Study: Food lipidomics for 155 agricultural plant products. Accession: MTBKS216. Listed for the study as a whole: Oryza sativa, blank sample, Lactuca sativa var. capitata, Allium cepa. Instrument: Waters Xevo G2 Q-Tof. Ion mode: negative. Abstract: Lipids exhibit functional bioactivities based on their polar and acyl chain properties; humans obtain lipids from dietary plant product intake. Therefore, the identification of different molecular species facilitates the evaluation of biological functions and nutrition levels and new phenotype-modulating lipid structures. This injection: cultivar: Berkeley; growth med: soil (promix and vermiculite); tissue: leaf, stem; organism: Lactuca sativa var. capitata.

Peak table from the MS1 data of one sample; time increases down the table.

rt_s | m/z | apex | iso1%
392 | 908.7015 | 2.0e2 | -
392 | 195.8112 | 4.1e2 | -
392 | 889.6690 | 1.6e2 | -
393 | 758.4715 | 1.7e2 | -
393 | 846.6980 | 5.2e2 | 71
393 | 881.6776 | 2.8e2 | -
393 | 802.5677 | 2.6e2 | -
393 | 1033.8221 | 2.1e2 | -
393 | 804.5840 | 1.5e2 | -
393 | 669.4566 | 4.8e2 | -
393 | 871.6344 | 3.7e2 | -
393 | 763.5911 | 3.2e2 | -
393 | 691.4302 | 2.7e2 | -
394 | 1060.7619 | 1.8e2 | -
394 | 911.6876 | 2.7e2 | -
394 | 922.6387 | 1.8e2 | -
394 | 142.8839 | 4.2e2 | -
394 | 670.4608 | 2.1e2 | -
394 | 144.8808 | 5.8e2 | -
394 | 842.5894 | 4.7e2 | -
394 | 673.4791 | 1.7e2 | -
395 | 545.4938 | 6.6e2 | 29
395 | 937.5344 | 5.4e2 | 82
395 | 543.5358 | 4.3e2 | -
395 | 856.6716 | 4.0e2 | -
395 | 137.0091 | 2.5e2 | -
395 | 697.4748 | 2.1e2 | -
395 | 741.6846 | 3.8e2 | -
395 | 1059.7800 | 5.2e2 | -
395 | 929.7004 | 3.0e2 | -
395 | 182.8393 | 1.8e2 | -
395 | 758.6691 | 2.2e2 | -
395 | 769.4353 | 1.8e2 | -
396 | 545.4893 | 4.1e2 | -
396 | 765.6141 | 2.7e2 | -
396 | 698.4883 | 2.3e2 | -
396 | 1058.7970 | 5.0e2 | -
396 | 672.4651 | 4.7e2 | -
396 | 195.8098 | 3.7e2 | -
396 | 914.6797 | 4.6e2 | -
396 | 1446.9646 | 2.2e2 | -
396 | 791.4288 | 1.8e2 | -
396 | 802.5599 | 1.7e2 | -
396 | 669.4422 | 3.8e2 | -
397 | 696.4637 | 5.0e2 | -
397 | 673.4728 | 2.6e2 | -
397 | 885.6839 | 2.5e2 | -
397 | 879.6532 | 2.3e2 | -
397 | 627.5572 | 2.1e2 | -
397 | 1441.9139 | 2.6e2 | 102
397 | 669.4538 | 6.3e2 | -
397 | 1057.7887 | 5.1e2 | -
397 | 1060.7840 | 3.4e2 | -
397 | 889.7182 | 2.5e2 | -
397 | 1019.7787 | 2.5e2 | -
398 | 928.7048 | 2.3e2 | -
398 | 219.8450 | 2.0e2 | -
398 | 137.0266 | 1.8e2 | -
398 | 672.4747 | 4.9e2 | -
398 | 763.6006 | 3.9e2 | -
399 | 694.4483 | 3.6e2 | -
399 | 772.6603 | 3.4e2 | -
399 | 916.7036 | 5.0e2 | 39
399 | 799.6867 | 3.9e2 | -
399 | 773.6694 | 3.0e2 | -
399 | 952.5198 | 2.4e2 | -
399 | 534.5001 | 4.3e2 | -
399 | 106.0413 | 2.6e2 | -
399 | 793.4381 | 2.3e2 | -
399 | 485.2735 | 1.9e2 | -
399 | 774.6563 | 3.9e2 | -
399 | 692.4380 | 1.7e2 | -
400 | 800.6844 | 1.9e2 | -
400 | 160.8399 | 1.8e2 | -
400 | 772.6524 | 6.4e2 | -
400 | 871.6211 | 2.4e2 | -
400 | 320.7175 | 1.5e2 | -
400 | 1445.9531 | 5.1e2 | -
400 | 834.6561 | 3.7e2 | -
400 | 736.6876 | 2.2e2 | -
400 | 905.6795 | 2.0e2 | -
400 | 782.6948 | 5.5e2 | -
400 | 1085.7813 | 3.0e2 | -
401 | 915.7011 | 3.9e2 | -
401 | 899.6964 | 2.8e2 | -
401 | 888.6863 | 4.0e2 | -
401 | 769.4189 | 2.0e2 | -
401 | 219.8430 | 1.8e2 | -
401 | 913.7160 | 4.9e2 | -
401 | 199.8058 | 1.8e2 | -
401 | 324.7057 | 3.5e2 | -
401 | 799.6726 | 2.6e2 | -
401 | 1105.7489 | 1.9e2 | -
401 | 752.6887 | 1.6e2 | -
402 | 868.6017 | 3.3e2 | -
402 | 1070.7853 | 1.9e2 | -
402 | 691.4360 | 3.2e2 | -
402 | 106.0407 | 2.1e2 | -
402 | 802.5567 | 1.9e2 | -
402 | 791.4205 | 1.9e2 | -
